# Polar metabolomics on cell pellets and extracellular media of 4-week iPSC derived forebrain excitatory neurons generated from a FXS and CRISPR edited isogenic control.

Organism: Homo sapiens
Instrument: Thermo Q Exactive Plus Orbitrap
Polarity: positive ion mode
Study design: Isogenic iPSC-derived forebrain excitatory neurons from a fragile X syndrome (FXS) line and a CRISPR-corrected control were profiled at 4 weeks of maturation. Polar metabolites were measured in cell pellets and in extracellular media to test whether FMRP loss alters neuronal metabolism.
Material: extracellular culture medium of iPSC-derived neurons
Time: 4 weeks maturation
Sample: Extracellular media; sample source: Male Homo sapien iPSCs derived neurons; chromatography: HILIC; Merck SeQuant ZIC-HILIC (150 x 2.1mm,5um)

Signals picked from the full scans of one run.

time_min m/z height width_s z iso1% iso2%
7.77 157.074 6.9e5 4 - - -
7.77 115.087 6.7e5 67 - - -
7.77 283.075 2.7e5 14 - - -
7.77 230.045 2.4e5 13 - - -
7.77 326.138 2.3e5 6 - - -
7.77 260.072 2.1e5 17 - - -
7.77 190.107 2.1e5 59 - - -
7.77 85.029 1.7e5 10 - - -
7.77 336.066 1.5e5 11 - - -
7.77 126.092 1.5e5 24 - - -
7.77 114.128 1.3e5 27 - - -
7.77 140.038 1.3e5 11 - - -
7.77 274.071 1.3e5 10 - - -
7.77 317.025 1.1e5 6 - - -
7.77 159.076 1.1e5 34 - - -
7.77 414.101 1.0e5 9 - - -
7.77 139.988 8.9e4 7 - - -
7.77 345.980 7.5e4 11 - - -
7.77 102.022 7.3e4 6 - - -
7.77 291.640 7.2e4 23 - - -
7.79 120.073 3.4e5 10 - - -
7.79 314.084 3.4e5 10 - - -
7.79 343.153 2.1e5 9 - - -
7.79 350.149 2.1e5 6 - - -
7.79 103.052 1.9e5 10 - - -
7.79 156.055 1.9e5 14 - - -
7.79 133.063 1.8e5 13 - - -
7.79 211.019 1.8e5 10 - - -
7.79 414.133 1.6e5 7 - - -
7.79 600.283 1.2e5 24 - - -
7.79 176.092 1.1e5 20 - - -
7.81 156.068 5.4e5 14 - - -
7.81 156.087 4.6e5 20 - - -
7.81 367.164 4.2e5 26 - - -
7.81 377.185 2.6e5 10 - - -
7.81 343.164 2.6e5 10 - - -
7.81 353.174 1.9e5 10 - - -
7.81 392.151 1.5e5 7 - - -
7.81 167.090 1.3e5 26 - - -
7.81 263.146 1.2e5 19 - - -
7.81 110.109 7.8e4 23 - - -
7.84 287.028 1.8e5 13 - - -
7.84 136.048 1.6e5 14 - - -
7.84 331.054 1.5e5 14 - - -
7.84 119.086 1.3e5 19 - - -
7.84 228.196 8.5e4 62 - - -
7.84 150.103 7.6e4 14 - - -
7.86 82.053 4.0e5 14 - - -
7.86 115.088 3.2e5 21 - - -
7.86 87.064 2.9e5 14 - - -
7.86 138.066 2.7e5 41 - - -
7.86 184.073 2.3e5 10 - - -
7.86 151.087 1.5e5 19 - - -
7.86 259.107 1.4e5 17 - - -
7.88 194.033 5.9e5 21 - - -
7.88 111.069 5.6e5 21 - - -
7.88 362.084 3.6e5 10 - - -
7.88 200.067 3.4e5 14 - - -
7.88 284.106 3.2e5 10 - - -
7.88 377.092 2.4e5 13 - - -
7.88 142.134 2.2e5 37 - - -
7.88 241.155 1.7e5 72 - - -
7.88 341.080 1.7e5 10 - - -
7.88 99.092 1.7e5 36 - - -
7.88 179.056 1.4e5 29 - - -
7.88 193.144 1.2e5 23 - - -
7.88 361.087 1.2e5 10 - - -
7.88 169.097 1.0e5 34 - - -
7.88 417.376 8.9e4 27 - - -
7.91 368.063 4.2e5 13 - - -
7.91 537.195 3.9e5 7 - - -
7.91 110.068 3.7e5 14 - - -
7.91 491.180 3.6e5 7 - - -
7.91 110.075 2.7e5 20 - - -
7.91 94.063 2.2e5 11 - - -
7.91 221.019 1.6e5 11 - - -
7.91 154.059 1.4e5 13 - - -
7.91 201.044 1.2e5 13 - - -
7.91 127.123 9.0e4 67 - - -
7.91 190.050 9.0e4 29 - - -
7.93 156.064 6.1e5 17 - - -
7.93 457.143 3.4e5 9 - - -
7.93 131.082 3.4e5 11 - - -
7.93 110.065 2.1e5 13 - - -
7.93 156.097 2.1e5 21 - - -
7.93 156.058 2.0e5 26 - - -
7.93 646.149 2.0e5 10 - - -
7.93 155.118 1.4e5 7 - - -
7.93 157.134 1.3e5 76 - - -
7.93 213.123 1.0e5 17 - - -
7.93 280.084 1.0e5 9 - - -
7.93 186.124 9.7e4 9 - - -
7.93 121.076 9.4e4 72 - - -
7.96 566.099 3.7e5 11 1 52 50
7.96 333.128 2.4e5 13 - - -
7.96 216.015 2.1e5 14 - - -
7.96 522.135 1.9e5 20 - - -
7.96 311.146 1.5e5 16 - - -
7.96 243.043 1.4e5 9 - - -
7.96 405.021 1.2e5 23 - - -
7.96 544.117 1.2e5 10 - - -
7.96 333.116 1.1e5 10 - - -
7.96 237.196 1.1e5 55 - - -
7.96 184.079 9.8e4 11 - - -
7.98 88.113 2.8e5 47 - - -
7.98 106.053 1.1e5 19 - - -
7.98 217.129 1.0e5 10 - - -
8.00 253.023 2.8e5 39 - - -
8.00 391.043 2.5e5 19 - - -
8.00 139.050 1.7e5 80 - - -
8.00 254.021 1.5e5 23 - - -
8.00 124.041 1.3e5 31 - - -
8.00 355.097 1.2e5 13 - - -
8.03 389.048 7.1e5 17 - - -
8.03 211.029 1.3e5 36 - - -
8.03 128.954 9.0e4 6 - - -
8.05 209.033 3.6e5 37 - - -
8.05 368.091 2.3e5 11 - - -
8.05 368.069 2.1e5 9 - - -
8.05 348.070 1.9e5 14 - - -
8.05 757.101 1.3e5 9 - - -
8.05 255.018 1.2e5 42 - - -
8.05 239.014 1.2e5 13 - - -
8.05 94.049 8.0e4 6 - - -
8.07 147.069 4.1e5 14 - - -
8.07 557.099 2.8e5 14 1 43 48
8.07 346.097 1.4e5 14 - - -
8.07 600.135 9.8e4 9 - - -
8.10 402.128 2.3e5 11 - - -
8.10 324.127 1.6e5 7 - - -
8.10 138.055 6.6e4 13 - - -
8.12 139.018 4.6e5 43 - - -
8.12 359.091 4.0e5 11 - - -
8.12 315.127 3.1e5 7 - - -
8.12 173.092 2.9e5 11 - - -
8.12 380.047 2.5e5 11 - - -
8.12 134.071 2.4e5 24 - - -
8.12 337.109 2.4e5 10 - - -
8.12 324.115 2.3e5 11 - - -
8.12 207.014 2.2e5 14 - - -
8.12 169.986 1.9e5 9 - - -
8.12 156.094 1.9e5 11 - - -
8.12 210.072 1.7e5 16 - - -
8.12 130.069 1.6e5 13 - - -
8.12 302.146 1.4e5 7 - - -
8.12 513.135 1.2e5 9 - - -
8.12 202.108 1.1e5 14 - - -
8.15 152.032 7.3e5 10 - - -
8.15 142.123 5.2e5 20 - - -
8.15 315.115 3.9e5 10 - - -
8.15 126.022 3.9e5 11 - - -
8.15 156.090 3.9e5 20 - - -
8.15 156.061 3.0e5 16 - - -
8.15 337.096 3.0e5 11 - - -
8.15 110.068 2.8e5 11 - - -
8.15 229.118 2.3e5 13 - - -
8.15 331.092 1.5e5 10 - - -
8.15 358.164 1.5e5 6 - - -
8.15 225.054 1.4e5 14 - - -
8.15 382.043 1.1e5 7 - - -
8.15 214.099 9.6e4 39 - - -
8.15 82.066 8.8e4 42 - - -
8.15 228.171 7.4e4 20 - - -
8.17 358.065 3.5e5 13 - - -
8.17 112.040 2.3e5 10 - - -
8.17 279.093 1.2e5 10 - - -
8.17 85.042 1.1e5 11 - - -
8.17 251.054 1.1e5 17 - - -
8.17 127.050 1.1e5 14 - - -
8.17 139.106 9.6e4 30 - - -
8.17 162.103 7.7e4 21 - - -
8.19 120.081 7.1e5 124 - - -
8.19 144.982 6.6e5 72 - - -
8.19 446.261 5.1e5 11 - - -
8.19 368.184 1.6e5 10 - - -
8.19 105.045 1.6e5 108 - - -
8.19 110.027 1.3e5 9 - - -
8.19 116.073 1.2e5 14 - - -
8.19 154.087 9.1e4 30 - - -
8.22 85.029 2.7e5 17 - - -
8.22 130.062 2.1e5 9 - - -
8.22 130.058 2.0e5 16 - - -
8.22 124.041 1.1e5 20 - - -
8.22 360.060 9.7e4 9 - - -
8.22 170.096 8.8e4 24 - - -
8.22 578.193 6.8e4 27 - - -
8.24 533.156 6.7e5 11 - - -
8.24 147.084 4.6e5 13 - - -
8.24 732.166 2.9e5 14 - - -
8.24 511.161 2.0e5 9 - - -
8.24 97.040 1.9e5 96 - - -
8.24 150.055 8.5e4 50 - - -
8.27 527.141 1.5e5 14 - - -
8.27 97.029 1.2e5 13 - - -
8.27 261.088 8.6e4 13 - - -
8.27 168.066 8.5e4 16 - - -
8.27 136.112 6.2e4 10 - - -
8.27 536.165 6.1e4 19 - - -
8.27 309.227 5.5e4 14 - - -
8.29 87.056 3.9e5 14 - - -
8.29 519.141 3.0e5 9 - - -
8.29 116.034 2.1e5 10 - - -
8.29 586.214 2.0e5 16 - - -
8.29 610.184 1.1e5 19 - - -
8.29 344.049 8.9e4 10 - - -
8.29 497.146 8.4e4 6 - - -
8.29 126.103 6.8e4 13 - - -
8.29 294.118 6.2e4 12 - - -
8.31 731.164 6.9e5 17 - - -
8.31 177.025 5.3e5 16 - - -
8.31 360.150 4.9e5 14 1 18 -
8.31 733.160 3.3e5 19 1 41 -
8.31 127.039 1.4e5 12 - - -
8.31 260.072 1.3e5 49 - - -
8.31 345.076 1.3e5 11 - - -
8.31 325.113 1.1e5 10 - - -
8.31 108.055 8.1e4 29 - - -
8.31 153.066 6.8e4 40 - - -
8.31 265.112 6.3e4 13 - - -
8.31 326.280 5.9e4 29 - - -
8.31 520.175 5.7e4 12 - - -
8.31 232.118 5.4e4 10 - - -
8.34 87.092 7.4e5 99 - - -
8.34 388.181 3.0e5 12 - - -
8.34 92.037 2.8e5 260 - - -
8.34 190.071 1.6e5 10 - - -
8.34 155.043 1.4e5 14 - - -
8.34 145.050 1.4e5 16 - - -
8.34 180.087 1.0e5 6 - - -
8.34 181.097 8.2e4 14 - - -
8.34 400.244 7.6e4 10 - - -
8.34 150.103 6.3e4 24 - - -
8.36 387.087 2.0e5 12 - - -
8.36 278.248 1.2e5 46 - - -
8.36 234.054 1.0e5 20 - - -
8.36 219.073 5.5e4 7 - - -
8.36 708.510 4.9e4 7 - - -
8.36 436.342 4.8e4 10 - - -
8.39 128.954 2.0e5 10 - - -
8.39 542.157 1.3e5 16 - - -
8.39 120.045 1.0e5 12 - - -
8.39 226.116 8.9e4 10 - - -
8.39 213.123 8.5e4 49 - - -
8.39 251.989 7.9e4 10 - - -
8.39 187.108 7.4e4 98 - - -
8.41 200.041 6.1e5 17 - - -
8.41 267.097 2.0e5 12 - - -
8.41 144.928 7.4e4 9 - - -
8.41 168.113 5.4e4 7 - - -
8.41 124.044 5.0e4 12 - - -
8.43 87.045 1.6e5 14 - - -
8.43 219.098 9.7e4 7 - - -
8.43 216.015 9.1e4 16 - - -
8.43 164.029 8.8e4 19 - - -
8.43 194.045 6.0e4 9 - - -
8.43 284.331 4.7e4 7 - - -
8.46 347.156 2.1e5 12 - - -
8.46 369.138 9.1e4 7 - - -
8.46 198.128 5.7e4 87 - - -
8.48 492.130 2.0e5 12 - - -
8.48 244.078 1.2e5 13 - - -
8.48 327.065 1.1e5 19 - - -
8.48 245.074 8.5e4 9 - - -
8.48 279.093 7.8e4 14 - - -
8.48 261.088 7.4e4 16 - - -
8.48 180.138 5.1e4 12 - - -
8.51 277.038 4.9e5 17 - - -
8.51 404.062 1.5e5 16 - - -
8.51 361.101 1.1e5 14 - - -
8.51 180.062 8.7e4 17 - - -
8.51 179.093 6.3e4 26 - - -
8.51 226.050 6.1e4 22 - - -
8.51 178.036 5.5e4 9 - - -
8.53 87.092 7.7e5 9 - - -
8.53 233.062 3.7e5 13 - - -
8.53 317.039 2.0e5 13 - - -
8.53 339.021 1.6e5 14 - - -
8.53 210.072 1.5e5 24 - - -
8.53 271.021 1.5e5 14 - - -
8.53 115.088 1.4e5 16 - - -
8.53 198.124 1.2e5 42 - - -
8.53 184.027 1.2e5 13 - - -
8.53 360.086 8.9e4 11 - - -
8.53 398.045 8.1e4 14 - - -
8.53 293.012 7.5e4 10 - - -
8.53 191.180 6.7e4 52 - - -
8.53 169.046 6.5e4 19 - - -
8.53 121.084 6.4e4 53 - - -
8.53 142.948 6.2e4 10 - - -
8.53 405.199 5.5e4 14 - - -
8.53 486.112 5.3e4 9 - - -
8.55 148.060 7.0e5 10 - - -
8.55 81.045 3.7e5 81 - - -
8.55 111.069 2.9e5 7 - - -
8.55 582.273 1.9e5 68 - - -
8.55 338.104 1.8e5 11 - - -
8.55 135.067 1.6e5 11 - - -
8.55 274.088 1.6e5 13 - - -
8.55 252.048 1.4e5 20 - - -
8.55 112.059 1.3e5 47 - - -
8.55 263.146 1.3e5 65 - - -
8.55 205.068 1.3e5 17 - - -
8.55 364.121 1.1e5 42 - - -
8.55 249.144 9.3e4 11 - - -
8.55 260.055 9.0e4 13 - - -
8.55 203.114 8.5e4 11 - - -
8.55 249.039 8.0e4 9 - - -
8.55 192.024 7.7e4 10 - - -
8.55 222.122 6.5e4 7 - - -
8.55 417.377 6.5e4 14 - - -
8.55 213.094 6.0e4 17 - - -
8.55 132.150 5.3e4 19 - - -
8.58 76.040 6.7e5 10 - - -
8.58 101.035 6.4e5 10 - - -
8.58 153.077 6.0e5 11 - - -
8.58 367.164 3.1e5 17 - - -
8.58 339.170 2.3e5 10 - - -
8.58 72.056 2.0e5 11 - - -
8.58 290.066 2.0e5 13 - - -
8.58 156.061 2.0e5 6 - - -
8.58 382.068 1.8e5 14 - - -
8.58 600.284 1.6e5 53 - - -
8.58 165.988 1.6e5 19 - - -
8.58 88.058 1.5e5 10 - - -
8.58 171.088 1.3e5 19 - - -
8.58 380.095 1.3e5 14 - - -
8.58 122.033 8.2e4 9 - - -
8.58 283.089 7.7e4 16 - - -
8.58 215.158 7.4e4 24 - - -
8.58 203.052 6.7e4 13 - - -
8.58 448.166 6.6e4 11 - - -
8.58 270.148 5.8e4 23 - - -
8.58 188.128 5.5e4 17 - - -
8.58 259.190 4.7e4 16 - - -
8.60 140.043 6.8e5 11 - - -
8.60 119.058 4.7e5 11 - - -
8.60 100.051 3.8e5 13 - - -
8.60 238.045 2.9e5 10 - - -
8.60 214.067 1.1e5 11 - - -
8.60 162.025 1.1e5 10 - - -
8.60 319.035 1.1e5 11 - - -
8.60 73.040 1.1e5 11 - - -
8.60 260.027 1.0e5 14 - - -
8.60 105.074 6.4e4 26 - - -
8.60 155.107 6.1e4 85 - - -
8.62 358.113 3.7e5 13 - - -
8.62 255.044 3.3e5 14 - - -
8.62 118.065 2.9e5 14 - - -
8.62 445.165 1.8e5 20 - - -
8.62 156.017 1.7e5 10 - - -
8.62 249.108 1.1e5 7 - - -
8.62 170.081 9.3e4 51 - - -
8.62 509.093 5.8e4 10 - - -
8.62 133.076 4.6e4 23 - - -
8.65 216.063 4.6e5 11 - - -
8.65 129.139 3.0e5 99 - - -
8.65 333.080 1.8e5 12 - - -
8.65 220.019 1.7e5 9 - - -
8.65 82.053 1.6e5 16 - - -
8.65 311.085 8.0e4 7 - - -
8.65 438.109 7.3e4 7 - - -
8.65 341.016 6.8e4 14 - - -
8.65 154.061 5.5e4 12 - - -
8.65 81.070 4.5e4 22 - - -
8.67 262.051 3.9e5 14 - - -
8.67 112.112 2.3e5 99 - - -
8.67 367.139 1.3e5 9 - - -
8.67 125.000 1.1e5 13 - - -
8.67 175.119 1.1e5 33 - - -
8.67 271.143 8.5e4 43 - - -
8.67 389.121 8.2e4 6 - - -
8.67 455.185 7.7e4 27 - - -
8.67 185.070 6.1e4 10 - - -
8.67 71.069 4.6e4 14 - - -
8.70 367.121 3.1e5 12 - - -
8.70 284.033 2.0e5 14 - - -
8.70 266.087 1.8e5 9 - - -
8.70 249.054 1.8e5 10 - - -
8.70 222.029 1.6e5 12 - - -
8.70 110.077 1.0e5 17 - - -
8.70 548.171 6.8e4 10 - - -
8.70 117.139 5.1e4 12 - - -
8.70 150.066 4.1e4 13 - - -
8.72 162.076 4.3e5 12 - - -
8.72 144.066 3.0e5 20 - - -
8.72 214.059 1.5e5 10 - - -
8.72 220.067 1.0e5 7 - - -
8.72 285.119 7.7e4 12 - - -
8.72 355.061 6.8e4 7 - - -
8.72 383.106 6.4e4 10 - - -
8.72 225.016 5.3e4 10 - - -
8.72 134.045 5.1e4 7 - - -
8.74 98.985 5.4e4 26 - - -
8.74 709.514 4.9e4 12 - - -
8.74 193.109 4.4e4 25 - - -
8.77 88.113 2.5e5 65 - - -
8.77 182.022 9.2e4 10 - - -
8.77 219.098 6.8e4 10 - - -
8.77 178.009 6.5e4 10 - - -
8.77 536.165 6.2e4 35 - - -
